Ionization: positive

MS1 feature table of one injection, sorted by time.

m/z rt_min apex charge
584.437 15.68 9.1e4 1
540.410 15.68 8.3e4 1
371.227 15.71 5.6e4 -
408.332 15.71 4.3e4 -
635.413 15.71 4.2e4 1
415.253 15.71 2.9e4 -
553.431 15.75 1.7e5 1
575.413 15.75 5.8e4 1
591.387 15.75 4.5e4 1
496.384 15.77 9.2e4 1
509.404 15.80 2.0e5 1
263.237 15.80 1.1e5 1
327.201 15.80 9.5e4 1
547.360 15.80 5.3e4 1
370.331 15.80 3.0e4 -
526.416 15.80 3.0e4 -
506.253 15.83 8.0e4 -
489.227 15.83 6.6e4 -
245.226 15.83 4.8e4 -
534.285 15.83 3.2e4 -
336.326 15.86 4.2e5 1
465.378 15.86 2.2e5 1
283.175 15.86 1.3e5 1
487.360 15.86 1.0e5 1
531.386 15.86 7.1e4 1
510.436 15.86 4.8e4 1
376.318 15.86 3.0e4 -
421.352 15.94 3.0e5 1
352.321 15.94 1.1e5 -
466.410 15.94 8.7e4 1
503.334 15.94 5.2e4 1
459.308 15.94 4.4e4 1
443.334 15.97 2.9e5 1
239.149 15.97 1.4e5 1
415.282 15.97 3.1e4 1
399.308 16.00 1.6e5 1
195.122 16.00 1.6e5 1
422.384 16.00 1.4e5 1
151.096 16.04 2.4e5 1
333.300 16.07 3.8e5 1
355.281 16.07 1.7e5 1
268.263 16.10 3.8e5 1
378.357 16.10 1.2e5 1
528.410 16.10 4.2e4 -
848.631 16.10 3.2e4 1
484.384 16.10 3.1e4 1
804.604 16.13 1.4e5 1
107.070 16.13 9.8e4 -
289.273 16.13 7.0e4 1
306.300 16.13 4.0e4 -
572.437 16.17 3.1e4 1
760.578 16.20 3.5e5 1
204.086 16.20 5.4e4 -
699.525 16.20 3.9e4 1
452.358 16.27 6.4e4 1
374.303 16.30 1.1e5 1
397.378 16.30 5.6e4 1
383.363 16.30 3.2e4 -
655.499 16.36 4.6e4 1
408.332 16.40 7.1e4 1
686.505 16.40 4.6e4 1
730.531 16.40 3.5e4 -
611.473 16.43 6.1e4 -
371.227 16.43 3.5e4 -
523.420 16.46 1.2e5 1
567.446 16.46 8.3e4 1
642.478 16.46 7.0e4 1
605.402 16.46 5.0e4 1
545.402 16.46 5.0e4 -
589.428 16.46 4.4e4 1
561.376 16.46 3.7e4 1
649.429 16.46 3.6e4 1
143.050 16.46 3.4e4 -
633.454 16.46 3.0e4 1
480.397 16.49 3.3e4 -
390.313 16.52 1.2e5 1
283.175 16.52 9.6e4 1
498.427 16.52 7.1e4 -
364.305 16.52 4.6e4 -
457.350 16.62 2.5e5 1
436.399 16.62 1.3e5 1
479.394 16.62 1.2e5 -
422.384 16.62 1.2e5 1
501.376 16.62 1.0e5 1
598.452 16.62 9.1e4 1
466.410 16.62 8.8e4 1
510.436 16.62 4.9e4 1
524.452 16.62 4.4e4 1
473.324 16.62 4.4e4 -
429.297 16.62 2.9e4 -
413.323 16.65 1.6e5 1
435.368 16.65 1.6e5 1
480.426 16.65 5.4e4 1
517.350 16.65 3.6e4 1
347.315 16.68 2.5e5 1
369.297 16.68 1.5e5 1
378.357 16.68 9.9e4 1
392.373 16.68 9.3e4 1
554.426 16.68 9.1e4 1
107.070 16.74 6.9e4 -
265.252 16.77 7.8e4 1
563.551 16.77 5.3e4 1
247.242 16.77 4.2e4 -
181.130 16.77 3.4e4 -
172.133 16.77 3.0e4 -
282.273 16.80 1.0e5 -
282.288 16.80 5.0e4 -
193.654 16.80 3.8e4 -
130.050 16.83 3.0e5 -
510.400 16.83 1.0e5 1
466.373 16.86 1.4e5 1
303.289 16.86 5.4e4 1
422.347 16.96 1.4e5 1
372.347 16.96 1.2e5 1
270.279 17.02 6.4e4 1
554.176 17.02 4.7e4 -
354.336 17.12 1.4e5 1
378.321 17.12 1.2e5 1
336.326 17.12 3.1e4 -
656.494 17.12 3.1e4 1
612.468 17.16 4.3e4 1
414.357 17.19 1.0e5 1
568.442 17.26 5.0e4 1
235.177 17.26 4.1e4 -
524.415 17.29 6.5e4 1
173.132 17.40 3.9e4 -
480.389 17.43 8.3e4 1
436.363 17.54 7.6e4 1
244.190 17.57 1.5e5 1
228.196 17.57 1.1e5 1
392.337 17.64 7.4e4 1
384.347 17.71 3.1e5 1
338.341 17.71 9.5e4 1
406.329 17.71 6.0e4 -
284.294 17.89 1.1e5 1
628.194 17.92 7.1e4 -
310.310 17.99 1.1e5 1
1123.678 18.17 1.6e5 1
104.107 18.17 8.6e4 1
442.389 18.17 4.8e4 1
758.221 18.20 3.0e5 1
591.387 18.20 4.3e4 -
547.360 18.20 3.9e4 -
679.439 18.20 2.9e4 -
336.326 18.24 3.3e4 -
761.218 18.35 5.3e4 -
391.284 18.49 2.0e5 1
413.266 18.49 4.0e4 -
614.177 18.53 4.2e4 1
102.091 18.60 1.4e5 -
906.259 19.10 7.5e4 1
470.420 19.17 3.0e4 1
680.480 19.21 1.5e5 1
663.454 19.21 5.3e4 1
897.627 19.21 4.3e4 1
708.511 19.21 4.2e4 1
685.435 19.24 3.4e4 1
774.253 19.35 5.1e4 1
102.091 19.60 1.2e5 -
635.413 19.60 3.7e4 -
235.184 19.60 3.0e4 1
832.240 20.07 1.8e5 1
102.091 20.95 1.2e5 -
102.091 21.09 1.2e5 -
271.188 21.09 6.9e4 -
536.165 21.45 7.4e4 1
235.176 22.47 2.9e4 -
112.087 22.76 4.8e4 -
102.091 22.83 1.4e5 -
223.988 22.97 3.0e5 1
182.962 22.97 1.4e5 -
354.932 22.97 7.8e4 -
151.035 22.97 5.3e4 -
313.905 22.97 5.0e4 -
200.972 22.97 4.3e4 -
546.278 22.97 4.0e4 -
834.407 22.97 3.9e4 2
556.607 22.97 3.8e4 3
148.060 22.97 3.8e4 -
224.988 22.97 3.4e4 -
143.959 23.00 3.8e5 -
160.025 23.00 3.7e5 2
130.050 23.00 3.3e5 -
140.996 23.00 3.1e5 -
113.017 23.00 3.0e5 -
124.964 23.00 1.8e5 -
174.957 23.00 1.7e5 -
145.954 23.00 1.6e5 -
161.023 23.00 1.4e5 -
115.964 23.00 1.4e5 -
291.889 23.00 1.3e5 -
142.991 23.00 1.3e5 -
138.980 23.00 1.3e5 -
188.978 23.00 1.2e5 1
207.017 23.00 1.0e5 -
151.020 23.00 9.7e4 -
112.518 23.00 8.5e4 -
111.519 23.00 8.4e4 -
101.509 23.00 8.4e4 -
140.962 23.00 8.0e4 -
